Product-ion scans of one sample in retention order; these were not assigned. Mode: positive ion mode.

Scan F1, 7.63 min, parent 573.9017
mz <- c(87.0497, 99.0864, 103.0449, 108.0903, 115.0804, 117.0950, 175.1366, 233.1774, 276.0702, 313.2055, 375.1980, 433.2403, 491.2845, 547.3682)
h <- c(400, 198, 304, 214, 159, 999, 492, 300, 166, 200, 277, 177, 245, 204)

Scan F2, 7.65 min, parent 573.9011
mz <- c(103.0439, 108.0906, 115.0806, 117.0952, 157.1273, 161.0846, 175.1389, 276.0684, 375.2019, 433.2429, 491.2830, 547.3666, 547.8721, 549.3250)
h <- c(580, 379, 450, 999, 385, 425, 526, 427, 427, 657, 368, 422, 427, 631)

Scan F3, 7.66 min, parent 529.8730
mz <- c(117.0949, 131.0734, 132.0795, 371.2454, 496.3339, 496.8340, 497.3329)
h <- c(145, 569, 142, 150, 999, 330, 153)

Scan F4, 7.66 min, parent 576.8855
mz <- c(103.0425, 117.0963, 151.1125, 157.1272, 175.1373, 276.0645, 313.1993, 375.2034, 433.2473, 447.2961, 491.2758, 547.3688, 549.3438)
h <- c(708, 739, 330, 508, 361, 713, 374, 595, 999, 469, 400, 938, 460)

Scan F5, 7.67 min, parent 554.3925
mz <- c(115.0796, 117.0956, 157.1262, 175.1372, 389.2293, 525.3482)
h <- c(474, 999, 525, 615, 512, 888)

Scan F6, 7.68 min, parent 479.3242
mz <- c(165.0947, 175.1503, 187.0417, 315.2375, 327.1899, 395.2554)
h <- c(704, 471, 999, 511, 545, 795)

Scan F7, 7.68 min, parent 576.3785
mz <- c(97.1046, 103.0439, 117.0969, 175.1351, 276.0640, 433.2401, 540.8511, 547.3656, 549.3251, 550.3382, 576.3701)
h <- c(29, 37, 45, 38, 29, 39, 33, 38, 36, 30, 999)

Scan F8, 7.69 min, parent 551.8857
mz <- c(87.0463, 99.0849, 117.0964, 175.1382, 255.1544, 389.2491, 447.2639, 525.3503, 525.8513)
h <- c(360, 429, 506, 999, 347, 382, 437, 592, 558)

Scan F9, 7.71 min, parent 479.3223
mz <- c(135.1205, 163.1506, 165.0966, 187.0429, 327.1946, 328.1968, 395.2585, 396.2652, 479.3161)
h <- c(24, 23, 57, 21, 57, 27, 87, 25, 999)

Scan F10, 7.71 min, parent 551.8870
mz <- c(87.0471, 99.0874, 115.0809, 117.0590, 117.0962, 175.1334, 252.1296, 389.2204, 447.2511, 505.2958, 505.3424, 506.3148, 525.3500, 525.8589)
h <- c(306, 337, 623, 639, 999, 313, 392, 462, 474, 372, 333, 450, 552, 733)

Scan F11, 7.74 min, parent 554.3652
mz <- c(117.0588, 117.0933, 133.0904, 389.2102, 389.2574, 447.2526, 505.3364, 525.3537, 525.8620, 545.3659, 554.3574)
h <- c(21, 35, 24, 28, 23, 26, 26, 53, 42, 21, 999)

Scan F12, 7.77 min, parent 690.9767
mz <- c(117.0964, 131.0766, 137.1127, 157.1291, 175.1380, 233.1792, 363.2551, 493.2711, 667.3956, 687.4523, 687.9531, 688.4901, 689.4425)
h <- c(392, 207, 158, 168, 979, 267, 178, 172, 158, 999, 301, 164, 636)

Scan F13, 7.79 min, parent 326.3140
mz <- c(69.0762, 81.0761, 83.0919, 93.0755, 95.0903, 97.1059, 107.0907, 109.1062, 121.1059, 135.1229, 149.1357, 247.2439, 308.2980, 309.2868)
h <- c(185, 130, 139, 172, 328, 176, 166, 283, 257, 226, 129, 105, 999, 424)

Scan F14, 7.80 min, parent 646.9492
mz <- c(103.0426, 108.0912, 115.0808, 117.0949, 131.0733, 157.1084, 157.1268, 175.1367, 233.1774, 313.2001, 405.2142, 463.2583, 579.3397, 620.9202)
h <- c(339, 305, 314, 999, 234, 334, 309, 996, 511, 396, 288, 220, 305, 218)

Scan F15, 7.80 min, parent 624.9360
mz <- c(87.0482, 103.0447, 115.0794, 117.0958, 175.1370, 233.1777, 313.2024, 331.2127, 361.1859, 535.3099, 540.0075, 545.4064, 622.0300, 623.0339)
h <- c(46, 51, 64, 240, 146, 64, 51, 53, 46, 65, 108, 62, 999, 183)

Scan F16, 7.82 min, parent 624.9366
mz <- c(103.0434, 115.0798, 117.0955, 157.1079, 157.1258, 175.1380, 361.1857, 419.2250, 535.3037, 540.0105, 593.3472, 598.3992, 622.0290, 623.0331)
h <- c(93, 96, 279, 68, 56, 187, 86, 94, 68, 74, 101, 75, 999, 126)

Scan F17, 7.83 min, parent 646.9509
mz <- c(87.0502, 103.0455, 115.0777, 117.0959, 157.1060, 157.1287, 175.1367, 233.1797, 405.2108, 463.2479, 471.3848, 637.3749, 643.4293, 645.4318)
h <- c(358, 321, 302, 999, 321, 288, 715, 450, 443, 374, 706, 445, 736, 328)

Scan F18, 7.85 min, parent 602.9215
mz <- c(87.0500, 103.0445, 108.0914, 117.0963, 157.1244, 165.0962, 175.1373, 233.1785, 313.1970, 375.2012, 389.2544, 433.2454, 491.2900, 549.3224)
h <- c(392, 683, 519, 999, 378, 969, 975, 567, 324, 462, 376, 499, 295, 364)

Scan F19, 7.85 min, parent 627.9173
mz <- c(99.0851, 103.0406, 115.0796, 117.0944, 157.1260, 175.1370, 313.2005, 331.2097, 389.2532, 419.2294, 477.2676, 535.3110, 593.3490, 598.9078)
h <- c(634, 503, 500, 999, 553, 995, 511, 730, 845, 500, 619, 642, 861, 511)

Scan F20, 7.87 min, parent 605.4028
mz <- c(103.0401, 117.0964, 157.1258, 165.0961, 166.0974, 175.1363, 233.1749, 313.2009, 375.2080, 389.2380, 433.2421, 491.2817, 549.3232, 576.3842)
h <- c(162, 337, 200, 999, 173, 419, 155, 211, 151, 194, 382, 228, 176, 236)

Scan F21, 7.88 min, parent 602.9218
mz <- c(103.0427, 115.0798, 117.0957, 157.1272, 161.0864, 165.0941, 175.1362, 186.1281, 233.1793, 375.1990, 389.2521, 491.2843, 549.3259, 576.8879)
h <- c(406, 372, 863, 565, 474, 837, 999, 474, 491, 823, 484, 833, 494, 498)

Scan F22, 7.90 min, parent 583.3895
mz <- c(87.0500, 117.0586, 117.0953, 145.0954, 175.1412, 331.1762, 389.2199, 447.2595, 505.2939, 554.3727, 554.8661, 565.3852)
h <- c(332, 485, 999, 404, 842, 336, 935, 489, 425, 842, 689, 366)

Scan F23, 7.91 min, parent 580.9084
mz <- c(87.0491, 99.0846, 115.0797, 117.0952, 157.1261, 175.1352, 233.1822, 313.1921, 331.1794, 389.2200, 447.2589, 487.3186, 505.3042, 554.3691)
h <- c(249, 243, 373, 999, 313, 658, 686, 303, 259, 597, 654, 255, 351, 424)

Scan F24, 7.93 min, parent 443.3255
mz <- c(95.0921, 135.1235, 149.1008, 151.0799, 152.0831, 159.1214, 165.0918, 175.1532, 177.0965, 190.0898, 191.1113, 192.1121, 203.1092, 205.1260)
h <- c(89, 62, 227, 999, 108, 60, 64, 74, 86, 61, 291, 62, 87, 277)

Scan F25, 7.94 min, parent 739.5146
mz <- c(86.1015, 116.0747, 117.0941, 120.0857, 233.1693, 261.1638, 263.1423, 264.1459, 346.2809, 364.2859, 459.3601, 460.3645, 737.4888, 737.9884)
h <- c(711, 449, 173, 571, 274, 191, 999, 171, 168, 206, 849, 337, 598, 480)

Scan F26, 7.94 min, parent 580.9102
mz <- c(117.0598, 117.0947, 175.1375, 233.1769, 331.1752, 389.2083, 389.2541, 447.2516, 447.2926, 448.2608, 505.2965, 554.3721, 554.8781, 563.3403)
h <- c(703, 887, 468, 611, 667, 491, 404, 483, 464, 360, 372, 999, 428, 607)

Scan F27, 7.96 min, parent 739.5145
mz <- c(86.1014, 115.0793, 116.0762, 117.0966, 120.0852, 175.1376, 233.1724, 263.1424, 346.2747, 364.2885, 459.3610, 460.3636, 737.4871, 737.9893)
h <- c(342, 100, 299, 130, 279, 193, 147, 508, 132, 111, 456, 210, 999, 776)

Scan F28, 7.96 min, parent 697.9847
mz <- c(99.0858, 103.0444, 108.0912, 117.0958, 157.1247, 175.1375, 186.1304, 191.0956, 233.1789, 255.1646, 449.2353, 681.4067, 694.4597, 694.9682)
h <- c(295, 316, 265, 999, 211, 593, 194, 168, 487, 191, 220, 239, 270, 247)

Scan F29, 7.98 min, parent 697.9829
mz <- c(87.0496, 99.0865, 103.0439, 108.0918, 115.0786, 117.0962, 157.1268, 175.1367, 233.1763, 313.1983, 389.2513, 565.3209, 681.4041, 694.4686)
h <- c(336, 325, 420, 413, 293, 999, 566, 953, 329, 309, 316, 336, 343, 300)

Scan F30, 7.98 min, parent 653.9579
mz <- c(87.0492, 99.0839, 103.0401, 108.0919, 115.0825, 117.0951, 131.0766, 157.1270, 175.1376, 186.1293, 233.1798, 291.2196, 650.4285, 651.3918)
h <- c(333, 218, 214, 273, 184, 999, 331, 201, 884, 192, 268, 199, 216, 240)

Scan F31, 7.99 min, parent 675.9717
mz <- c(87.0486, 99.0866, 103.0439, 117.0955, 131.0746, 133.0890, 137.1114, 157.1243, 175.1367, 186.1275, 233.1793, 291.2205, 389.2578, 463.2546)
h <- c(272, 428, 173, 999, 248, 240, 284, 264, 602, 222, 299, 180, 192, 231)

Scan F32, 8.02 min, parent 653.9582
mz <- c(87.0489, 99.0856, 103.0438, 108.0902, 117.0957, 157.1110, 175.1359, 233.1777, 419.2261, 447.2932, 477.2742, 535.3132, 593.3504, 651.4007)
h <- c(192, 153, 249, 292, 999, 194, 517, 297, 209, 181, 211, 195, 203, 170)

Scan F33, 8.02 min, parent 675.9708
mz <- c(99.0856, 103.0443, 117.0963, 133.0905, 157.1063, 175.1362, 186.1267, 233.1785, 313.2021, 405.2130, 463.2538, 579.3415, 637.3771, 672.4564)
h <- c(294, 254, 999, 285, 371, 686, 294, 271, 260, 288, 382, 332, 337, 343)

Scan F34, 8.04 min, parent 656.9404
mz <- c(103.0434, 117.0952, 157.1079, 175.1360, 186.1250, 233.1777, 313.2013, 361.1844, 419.2282, 477.2688, 535.3056, 593.3491, 627.4096, 651.3989)
h <- c(418, 999, 385, 317, 338, 436, 320, 267, 365, 341, 335, 400, 286, 497)

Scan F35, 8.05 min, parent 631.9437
mz <- c(99.0850, 103.0425, 115.0810, 117.0951, 133.0916, 157.1063, 175.1365, 186.1280, 233.1828, 313.2010, 375.2035, 433.2406, 491.2869, 549.3258)
h <- c(322, 459, 325, 720, 314, 298, 999, 303, 323, 271, 373, 385, 261, 414)

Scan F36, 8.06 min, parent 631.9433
mz <- c(103.0445, 117.0957, 157.1094, 157.1273, 175.1369, 233.1792, 331.2128, 375.2001, 433.2433, 491.2832, 549.3280, 605.4098, 607.3708, 629.4372)
h <- c(357, 999, 236, 418, 430, 244, 342, 333, 249, 376, 254, 413, 294, 254)

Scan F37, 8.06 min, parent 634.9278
mz <- c(99.0859, 103.0447, 117.0950, 157.1053, 175.1357, 186.1301, 331.2126, 375.2010, 389.2544, 433.2361, 447.2948, 491.2878, 549.3252, 605.4095)
h <- c(349, 578, 999, 349, 548, 414, 391, 437, 557, 500, 405, 375, 356, 428)

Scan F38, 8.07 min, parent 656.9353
mz <- c(99.0847, 103.0431, 117.0962, 175.1376, 186.1266, 233.1790, 361.1844, 389.2617, 419.2225, 447.2898, 449.2749, 477.2656, 535.3105, 593.3423)
h <- c(442, 471, 999, 783, 395, 353, 458, 534, 414, 385, 372, 480, 643, 531)

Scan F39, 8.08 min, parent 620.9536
mz <- c(99.0822, 103.0441, 115.0776, 117.0943, 175.1355, 233.1813, 375.2019, 455.9919, 477.9988, 491.2885, 540.0067, 549.3315, 607.3662, 619.3957)
h <- c(287, 506, 269, 409, 461, 394, 426, 287, 461, 344, 999, 429, 446, 673)

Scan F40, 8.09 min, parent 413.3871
mz <- c(149.1012, 150.1028, 151.0772, 161.1342, 189.1316, 190.1318)
h <- c(999, 65, 59, 55, 360, 65)

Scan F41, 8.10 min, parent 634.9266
mz <- c(89.0604, 115.0814, 117.0961, 175.1375, 317.1578, 375.1997, 433.2426, 447.2886, 491.2841, 549.3282, 605.4116, 607.3741, 631.4611, 633.4029)
h <- c(218, 221, 999, 437, 246, 495, 535, 305, 372, 367, 414, 271, 274, 322)

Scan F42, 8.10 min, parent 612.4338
mz <- c(87.0500, 108.0916, 117.0951, 131.0742, 175.1362, 279.2341, 389.2272, 447.2576, 447.2941, 505.2867, 563.3350, 583.8889, 609.3521, 610.3514)
h <- c(535, 782, 738, 477, 999, 486, 460, 884, 544, 469, 464, 668, 698, 690)

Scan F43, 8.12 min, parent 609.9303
mz <- c(108.0918, 117.0611, 117.0963, 175.1374, 233.1773, 279.2375, 371.2382, 389.2192, 389.2521, 447.2600, 505.2997, 563.3387, 583.4008, 607.3973)
h <- c(340, 472, 999, 696, 497, 390, 288, 604, 323, 363, 286, 311, 422, 318)

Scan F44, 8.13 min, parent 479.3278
mz <- c(127.1162, 135.1215, 145.1060, 165.0960, 166.0962, 177.0934, 187.0772, 191.1110, 205.1251, 223.0647, 321.2828, 413.3393, 477.3011)
h <- c(139, 229, 145, 999, 182, 136, 237, 186, 169, 141, 273, 138, 624)

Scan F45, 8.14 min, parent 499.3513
mz <- c(481.3295, 482.3330, 497.3248, 497.3656)
h <- c(224, 169, 361, 999)

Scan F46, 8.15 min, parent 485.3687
mz <- c(186.0667, 321.2785, 322.2828, 482.3716, 483.3829, 485.3615)
h <- c(33, 390, 109, 103, 373, 999)

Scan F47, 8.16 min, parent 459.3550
mz <- c(95.0897, 109.1037, 137.1005, 149.1008, 163.1162, 165.0951, 166.0993, 175.1142, 177.0941, 191.1122, 205.1252, 413.3448, 441.3383, 457.3483)
h <- c(121, 118, 83, 82, 95, 999, 108, 73, 101, 120, 216, 87, 80, 438)

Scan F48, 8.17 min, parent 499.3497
mz <- c(459.2879, 481.3327, 482.3304, 497.3587)
h <- c(161, 269, 127, 999)

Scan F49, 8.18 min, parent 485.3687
mz <- c(321.2777, 322.2852, 399.3241, 482.2622, 482.3721, 483.3816)
h <- c(105, 28, 23, 21, 48, 999)

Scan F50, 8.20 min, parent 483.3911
mz <- c(165.0975, 175.1149, 321.2795, 322.2837, 395.2966, 399.3265, 453.3687, 465.3719, 480.3228, 480.3565, 481.2674, 481.3036, 481.3671)
h <- c(43, 47, 138, 37, 41, 94, 58, 39, 60, 59, 89, 97, 999)

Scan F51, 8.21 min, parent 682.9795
mz <- c(103.0440, 108.0895, 115.0796, 117.0966, 157.1249, 175.1358, 186.1280, 233.1777, 313.2032, 361.1849, 389.2526, 419.2248, 535.3118, 651.3971)
h <- c(247, 269, 222, 999, 234, 945, 204, 526, 285, 241, 208, 241, 201, 318)

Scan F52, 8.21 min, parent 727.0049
mz <- c(89.0650, 103.0434, 108.0920, 115.0803, 117.0956, 133.0914, 157.1271, 175.1366, 233.1769, 389.2572, 447.2918, 623.3652, 723.4836, 723.9801)
h <- c(145, 161, 163, 250, 999, 190, 275, 431, 326, 138, 133, 154, 506, 348)

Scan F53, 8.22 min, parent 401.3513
mz <- c(81.0764, 95.0908, 97.0699, 109.0698, 109.1059, 110.0729, 121.1076, 123.0846, 147.1209, 149.1366, 159.1218, 163.1514, 299.2392, 383.3299)
h <- c(110, 101, 547, 999, 91, 115, 109, 156, 109, 81, 112, 91, 197, 308)

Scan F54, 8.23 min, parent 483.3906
mz <- c(187.0425, 321.2780, 399.3234, 453.3715, 454.3729, 480.3583, 481.3657)
h <- c(131, 196, 81, 118, 82, 83, 999)

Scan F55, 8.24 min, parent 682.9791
mz <- c(87.0498, 103.0457, 108.0901, 115.0801, 117.0955, 157.1113, 175.1373, 233.1791, 313.2030, 389.2525, 419.2245, 477.2665, 535.3146, 679.4654)
h <- c(163, 203, 231, 252, 999, 210, 359, 280, 205, 170, 196, 168, 181, 209)

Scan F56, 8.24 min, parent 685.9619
mz <- c(99.0850, 117.0960, 157.1066, 175.1370, 186.1275, 233.1780, 361.1874, 371.2419, 389.2526, 419.2280, 535.3077, 593.3481, 651.3940, 656.4429)
h <- c(314, 999, 395, 457, 413, 536, 254, 299, 252, 413, 280, 319, 405, 229)

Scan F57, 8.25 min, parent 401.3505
mz <- c(95.0902, 97.0698, 109.0698, 109.1066, 123.0856, 133.1061, 135.1211, 149.1370, 159.1227, 177.1318, 299.2396, 365.3242, 383.3340, 384.3378)
h <- c(91, 646, 999, 75, 194, 78, 91, 79, 74, 94, 138, 75, 264, 74)

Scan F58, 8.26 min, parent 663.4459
mz <- c(87.0475, 99.0867, 103.0429, 115.0794, 117.0968, 157.1093, 175.1372, 233.1758, 277.1684, 433.2406, 447.2962, 491.2838, 549.3286, 607.3737)
h <- c(378, 295, 401, 425, 643, 289, 999, 400, 291, 381, 395, 418, 404, 352)

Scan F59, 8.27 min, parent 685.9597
mz <- c(103.0439, 117.0953, 131.0751, 175.1363, 177.1171, 233.1768, 361.1855, 389.2551, 419.2245, 447.2962, 535.3085, 593.3540, 652.4032, 684.4411)
h <- c(486, 999, 305, 745, 296, 498, 576, 510, 356, 347, 404, 567, 365, 543)

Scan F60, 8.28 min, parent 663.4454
mz <- c(99.0841, 103.0437, 115.0804, 117.0957, 175.1384, 186.1300, 233.1773, 313.1999, 375.2020, 433.2445, 491.2900, 549.3286, 607.3698, 634.4279)
h <- c(434, 855, 510, 999, 988, 505, 552, 481, 646, 442, 515, 612, 445, 539)

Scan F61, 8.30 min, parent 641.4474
mz <- c(97.0703, 115.0794, 117.0960, 131.0742, 157.1272, 175.1377, 233.1757, 389.2209, 389.2591, 447.2586, 563.3401, 582.0700, 612.4120, 621.3826)
h <- c(292, 418, 999, 295, 320, 793, 516, 366, 504, 520, 277, 329, 418, 372)

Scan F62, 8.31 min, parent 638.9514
mz <- c(87.0505, 99.0861, 108.0909, 115.0797, 117.0968, 157.1265, 175.1353, 233.1781, 331.2108, 389.2525, 447.2526, 505.2972, 612.4163, 621.3749)
h <- c(432, 351, 557, 363, 861, 329, 999, 400, 376, 363, 358, 339, 540, 547)

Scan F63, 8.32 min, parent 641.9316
mz <- c(117.0606, 117.0962, 157.1295, 175.1372, 233.1784, 331.1831, 389.2506, 447.2569, 447.2982, 505.3123, 563.3348, 612.4144, 612.9253, 621.3755)
h <- c(327, 999, 176, 479, 224, 165, 307, 211, 318, 252, 422, 211, 172, 233)

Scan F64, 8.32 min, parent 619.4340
mz <- c(87.0494, 89.0665, 115.0781, 117.0949, 131.0747, 175.1353, 331.2086, 540.0099, 558.0126, 583.3891, 583.9021)
h <- c(703, 349, 383, 316, 712, 545, 337, 999, 554, 329, 316)

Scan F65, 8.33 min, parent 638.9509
mz <- c(117.0590, 117.0955, 175.1384, 337.0257, 393.0884, 447.2597, 505.3020, 525.1840, 563.3539, 581.2416, 582.2445, 612.4149, 621.3802, 637.3079)
h <- c(623, 918, 830, 444, 483, 414, 416, 387, 329, 999, 459, 318, 398, 591)

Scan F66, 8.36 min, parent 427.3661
mz <- c(109.1063, 137.0994, 149.1015, 163.1170, 165.0948, 166.0996, 175.1157, 177.0948, 189.0928, 191.1118, 203.1093, 205.1238, 219.1372, 427.3662)
h <- c(63, 84, 110, 112, 999, 97, 94, 176, 51, 141, 94, 139, 54, 68)

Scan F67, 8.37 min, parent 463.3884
mz <- c(149.1006, 163.1150, 165.0951, 166.0993, 177.0954, 189.1317, 191.1106, 203.1095, 205.1262, 217.1267, 219.1414, 231.1415, 427.3583, 428.3598)
h <- c(77, 89, 999, 169, 188, 50, 124, 126, 207, 53, 84, 118, 231, 99)

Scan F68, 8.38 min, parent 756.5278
mz <- c(99.0854, 108.0912, 117.0953, 157.1271, 175.1362, 186.1286, 233.1798, 333.1538, 389.2533, 507.2803, 565.3200, 623.3615, 681.4068, 740.4516)
h <- c(267, 234, 999, 438, 635, 319, 309, 265, 345, 267, 276, 289, 266, 185)

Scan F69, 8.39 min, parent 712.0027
mz <- c(99.0848, 103.0441, 108.0914, 115.0801, 117.0959, 157.1095, 157.1258, 175.1367, 233.1773, 291.2166, 361.1864, 535.3118, 593.3527, 651.3994)
h <- c(169, 246, 294, 286, 999, 194, 292, 753, 442, 170, 218, 172, 241, 195)

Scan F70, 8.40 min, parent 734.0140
mz <- c(103.0433, 108.0908, 115.0799, 117.0962, 157.1080, 157.1272, 175.1368, 186.1300, 233.1792, 389.2526, 447.2989, 505.3365, 695.4187, 730.4933)
h <- c(376, 319, 357, 902, 375, 431, 999, 403, 418, 234, 336, 263, 319, 238)

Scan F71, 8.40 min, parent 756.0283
mz <- c(87.0486, 99.0855, 108.0910, 115.0812, 117.0952, 157.1257, 175.1371, 186.1272, 233.1763, 447.2959, 752.0126, 752.5070, 753.0032, 753.1503)
h <- c(248, 292, 392, 411, 999, 639, 990, 302, 456, 245, 382, 645, 524, 360)

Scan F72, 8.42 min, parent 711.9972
mz <- c(103.0439, 115.0809, 117.0962, 157.1267, 175.1362, 205.1098, 233.1779, 389.2520, 419.2267, 447.2946, 535.3076, 593.3558, 651.3963, 709.4346)
h <- c(413, 330, 999, 389, 871, 404, 457, 292, 322, 260, 257, 252, 415, 336)

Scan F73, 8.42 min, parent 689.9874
mz <- c(87.0499, 99.0868, 108.0900, 117.0957, 137.1095, 157.1058, 157.1272, 175.1372, 389.2552, 433.2357, 447.2967, 491.2856, 549.3243, 665.4084)
h <- c(315, 488, 444, 999, 301, 373, 533, 864, 300, 331, 357, 390, 319, 393)

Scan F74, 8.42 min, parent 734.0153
mz <- c(99.0853, 103.0445, 108.0910, 115.0796, 117.0966, 133.0913, 157.1257, 175.1365, 186.1292, 233.1778, 447.2950, 505.3364, 637.3770, 730.4991)
h <- c(350, 268, 342, 388, 920, 276, 287, 999, 205, 415, 302, 311, 295, 368)

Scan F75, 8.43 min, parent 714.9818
mz <- c(108.0911, 117.0953, 157.1088, 157.1247, 175.1355, 186.1283, 233.1765, 331.2132, 361.1891, 447.2964, 477.2692, 535.3132, 593.3477, 651.3903)
h <- c(364, 999, 498, 668, 715, 467, 386, 389, 422, 483, 389, 444, 346, 497)

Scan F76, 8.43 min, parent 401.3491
mz <- c(95.0909, 97.0714, 109.0694, 111.1223, 123.0845, 137.0640, 138.0674, 163.0803, 177.0960, 178.1008, 191.1100, 399.2096)
h <- c(33, 40, 77, 38, 34, 999, 97, 105, 333, 41, 89, 47)

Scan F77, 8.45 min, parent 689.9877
mz <- c(99.0832, 103.0442, 115.0803, 117.0961, 157.1221, 175.1368, 233.1778, 331.2133, 375.2029, 389.2573, 433.2435, 447.2916, 549.3314, 665.4109)
h <- c(237, 419, 310, 879, 348, 999, 643, 449, 375, 362, 363, 269, 300, 365)

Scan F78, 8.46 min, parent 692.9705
mz <- c(103.0425, 117.0961, 157.1253, 175.1370, 186.1266, 233.1779, 313.2016, 389.2586, 433.2480, 491.2822, 505.3372, 549.3287, 607.3711, 665.4061)
h <- c(380, 999, 300, 923, 419, 437, 311, 414, 309, 441, 292, 586, 433, 496)

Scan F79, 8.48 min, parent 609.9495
mz <- c(117.0959, 135.1225, 149.1377, 179.1849, 189.1686, 203.1824, 205.2010, 217.1995, 243.2140, 257.2296, 285.2577, 369.3533, 370.3576, 447.2905)
h <- c(184, 103, 184, 125, 115, 105, 132, 144, 118, 158, 138, 999, 378, 129)

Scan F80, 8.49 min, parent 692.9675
mz <- c(103.0425, 115.0790, 117.0960, 133.0883, 157.1068, 157.1284, 175.1360, 186.1294, 233.1744, 313.2007, 389.2533, 433.2375, 447.2948, 607.3672)
h <- c(249, 262, 999, 252, 276, 352, 396, 240, 244, 255, 303, 252, 226, 370)

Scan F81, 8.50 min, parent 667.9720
mz <- c(87.0498, 99.0853, 108.0927, 115.0800, 117.0961, 157.1253, 175.1366, 233.1784, 389.2487, 505.3072, 563.3475, 621.4037, 641.4292, 665.0911)
h <- c(384, 372, 323, 367, 999, 323, 945, 595, 312, 315, 295, 347, 370, 406)

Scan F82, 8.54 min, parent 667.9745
mz <- c(87.0493, 108.0899, 117.0578, 117.0955, 157.1231, 175.1355, 233.1775, 389.2173, 447.2642, 505.3034, 563.3427, 621.3792, 665.0984, 665.4337)
h <- c(437, 460, 711, 999, 425, 912, 516, 477, 579, 497, 479, 421, 657, 827)

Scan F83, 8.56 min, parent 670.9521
mz <- c(87.0507, 108.0922, 117.0964, 175.1385, 233.1783, 331.1754, 389.2127, 389.2592, 447.2624, 505.3119, 563.3444, 621.3854, 641.4393, 670.9433)
h <- c(58, 47, 188, 136, 54, 46, 46, 98, 58, 66, 88, 77, 78, 999)

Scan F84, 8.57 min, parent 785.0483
mz <- c(87.0501, 99.0850, 103.0455, 115.0822, 117.0959, 157.1259, 175.1368, 186.1273, 233.1775, 235.1212, 389.2541, 565.3199, 681.4039, 782.0281)
h <- c(344, 266, 287, 326, 999, 423, 988, 298, 528, 260, 324, 336, 354, 286)

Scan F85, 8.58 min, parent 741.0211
mz <- c(87.0499, 99.0862, 108.0902, 115.0806, 117.0957, 157.1271, 175.1374, 186.1279, 233.1796, 389.2539, 447.2992, 505.3372, 563.3744, 737.4991)
h <- c(341, 372, 277, 226, 999, 435, 699, 259, 467, 351, 362, 311, 238, 247)

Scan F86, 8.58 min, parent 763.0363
mz <- c(87.0494, 99.0866, 103.0435, 115.0794, 117.0961, 157.1096, 157.1249, 175.1371, 186.1273, 233.1797, 389.2540, 447.2971, 579.3308, 759.5168)
h <- c(165, 265, 290, 345, 999, 169, 185, 547, 224, 311, 238, 231, 175, 295)

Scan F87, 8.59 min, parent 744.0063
mz <- c(87.0493, 99.0858, 117.0960, 157.1071, 175.1365, 186.1270, 233.1776, 331.2108, 389.2529, 447.2913, 505.3383, 563.3763, 651.3947, 737.4990)
h <- c(309, 323, 999, 309, 457, 355, 414, 318, 379, 380, 380, 315, 434, 306)

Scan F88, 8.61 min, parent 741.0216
mz <- c(99.0865, 108.0906, 115.0792, 117.0959, 157.1079, 157.1266, 175.1373, 186.1281, 233.1779, 389.2538, 447.2956, 505.3304, 709.4340, 737.4992)
h <- c(333, 276, 238, 999, 250, 364, 820, 347, 415, 316, 351, 263, 218, 232)

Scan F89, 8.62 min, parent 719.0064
mz <- c(99.0848, 108.0923, 117.0957, 157.1264, 175.1376, 186.1289, 233.1783, 389.2528, 433.2413, 447.2963, 491.2879, 505.3333, 607.3701, 665.4078)
h <- c(240, 215, 999, 316, 992, 228, 332, 383, 264, 237, 233, 290, 215, 325)

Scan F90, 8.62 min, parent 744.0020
mz <- c(115.0800, 117.0960, 157.1080, 157.1262, 175.1373, 233.1781, 313.2010, 389.2538, 447.2951, 505.3347, 563.3757, 621.4212, 651.3914, 679.4637)
h <- c(332, 999, 320, 407, 595, 397, 376, 295, 347, 337, 330, 322, 262, 237)

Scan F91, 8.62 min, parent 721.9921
mz <- c(108.0917, 117.0965, 157.1260, 175.1382, 186.1278, 233.1777, 313.2017, 389.2505, 433.2453, 447.2964, 491.2894, 505.3344, 549.3254, 607.3637)
h <- c(368, 999, 547, 855, 327, 568, 296, 314, 441, 355, 282, 271, 325, 337)

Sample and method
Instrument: impact
Sample: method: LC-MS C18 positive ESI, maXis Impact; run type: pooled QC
